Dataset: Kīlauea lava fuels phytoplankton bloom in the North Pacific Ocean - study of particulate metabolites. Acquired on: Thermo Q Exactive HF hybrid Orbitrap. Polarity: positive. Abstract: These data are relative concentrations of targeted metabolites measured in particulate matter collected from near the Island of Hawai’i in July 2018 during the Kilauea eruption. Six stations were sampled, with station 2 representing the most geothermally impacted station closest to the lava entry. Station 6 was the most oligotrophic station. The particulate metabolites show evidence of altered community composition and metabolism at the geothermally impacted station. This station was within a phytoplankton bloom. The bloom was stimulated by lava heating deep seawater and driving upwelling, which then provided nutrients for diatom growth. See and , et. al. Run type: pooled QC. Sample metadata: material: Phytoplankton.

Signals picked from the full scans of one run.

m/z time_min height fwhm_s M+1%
322.9344 0.62 2.2e6 2 39
172.0064 0.62 2.2e6 3 -
385.4239 0.62 2.0e6 2 -
313.9473 0.62 2.0e6 2 39
311.4578 0.62 1.9e6 2 46
245.9901 0.62 1.8e6 3 52
386.4224 0.62 1.8e6 2 -
149.0082 0.62 1.8e6 3 -
294.4638 0.62 1.5e6 3 61
180.0129 0.62 1.5e6 3 -
330.9230 0.62 1.5e6 2 -
373.9158 0.62 1.5e6 2 54
234.4821 0.62 1.5e6 3 -
168.5049 0.62 1.5e6 3 -
178.9964 0.62 1.4e6 2 -
184.5309 0.62 1.4e6 3 -
234.4642 0.62 1.2e6 3 -
213.9693 0.62 1.2e6 3 -
295.4621 0.62 1.1e6 3 -
359.4112 0.62 1.1e6 2 -
246.9887 0.62 1.0e6 2 -
238.9649 0.62 1.0e6 2 -
324.9319 0.62 1.0e6 2 -
314.9771 0.62 9.7e5 2 -
161.5150 0.62 9.7e5 3 -
314.9457 0.62 9.0e5 2 -
319.4467 0.62 9.0e5 2 -
302.4394 0.62 8.5e5 2 -
426.8946 0.62 8.4e5 2 -
323.9326 0.62 8.0e5 2 -
244.0240 0.63 2.0e7 3 9
221.0079 0.63 1.5e7 3 10
218.9749 0.63 1.2e7 2 -
368.9399 0.63 7.8e6 1 -
142.9387 0.63 6.4e6 1 -
260.0015 0.63 4.0e6 2 -
384.9175 0.63 3.2e6 1 -
370.9371 0.63 2.3e6 1 -
340.9448 0.63 2.2e6 3 -
257.4981 0.63 2.2e6 3 44
363.9608 0.63 1.4e6 1 -
338.9119 0.63 1.3e6 2 -
447.9135 0.63 1.2e6 3 -
167.4884 0.63 1.1e6 3 -
159.9999 0.63 1.1e6 3 -
191.5209 0.63 1.1e6 2 -
229.9583 0.63 8.1e6 1 12
245.9358 0.63 3.8e6 1 -
436.9150 0.63 1.9e6 3 -
299.9309 0.63 1.3e6 2 -
316.9778 0.64 1.2e7 1 23
199.4957 0.64 6.1e6 1 -
218.9925 0.64 5.0e6 1 -
332.9553 0.64 4.2e6 1 -
293.9617 0.64 4.1e6 1 -
212.0025 0.64 3.8e6 1 -
207.4846 0.64 3.0e6 1 -
198.4793 0.64 2.7e6 1 -
309.9393 0.64 2.2e6 1 -
298.9334 0.64 8.3e5 3 -
263.9338 0.64 8.1e5 4 -
141.0064 0.65 4.1e7 1 4
159.0170 0.65 3.0e7 1 3
182.0330 0.65 3.0e7 1 5
117.9907 0.65 1.2e7 1 -
244.9581 0.65 1.1e7 1 20
254.9868 0.65 1.1e7 1 -
143.9969 0.65 1.1e7 2 -
164.9206 0.65 6.9e6 2 -
256.9842 0.65 6.4e6 1 -
136.0011 0.65 6.1e6 1 -
142.0073 0.65 5.0e6 1 -
251.9401 0.65 4.2e6 1 -
119.9878 0.65 4.0e6 1 -
231.9709 0.65 3.8e6 1 -
160.0179 0.65 3.7e6 1 -
228.9241 0.65 3.7e6 1 -
183.0339 0.65 3.4e6 1 -
260.9357 0.65 3.1e6 1 -
248.9525 0.65 3.0e6 1 -
99.9803 0.65 2.9e6 1 -
137.9982 0.65 2.6e6 1 -
278.9009 0.65 2.4e6 1 -
270.9644 0.65 2.3e6 1 -
262.9327 0.65 2.2e6 1 -
268.8721 0.65 2.1e6 1 -
233.9667 0.65 1.7e6 4 -
102.9707 0.65 1.6e6 1 -
156.9840 0.65 1.3e6 1 -
221.9420 0.65 1.3e6 1 -
208.0394 0.65 1.2e6 2 -
247.9485 0.65 1.2e6 1 -
198.9651 0.65 3.4e6 3 -
157.9385 0.65 2.8e6 2 -
200.9622 0.65 2.7e6 1 -
176.8676 0.65 2.7e6 3 -
174.8706 0.65 2.4e6 3 -
217.8942 0.65 2.4e6 3 -
215.8971 0.65 2.3e6 3 -
175.9490 0.65 2.2e6 3 -
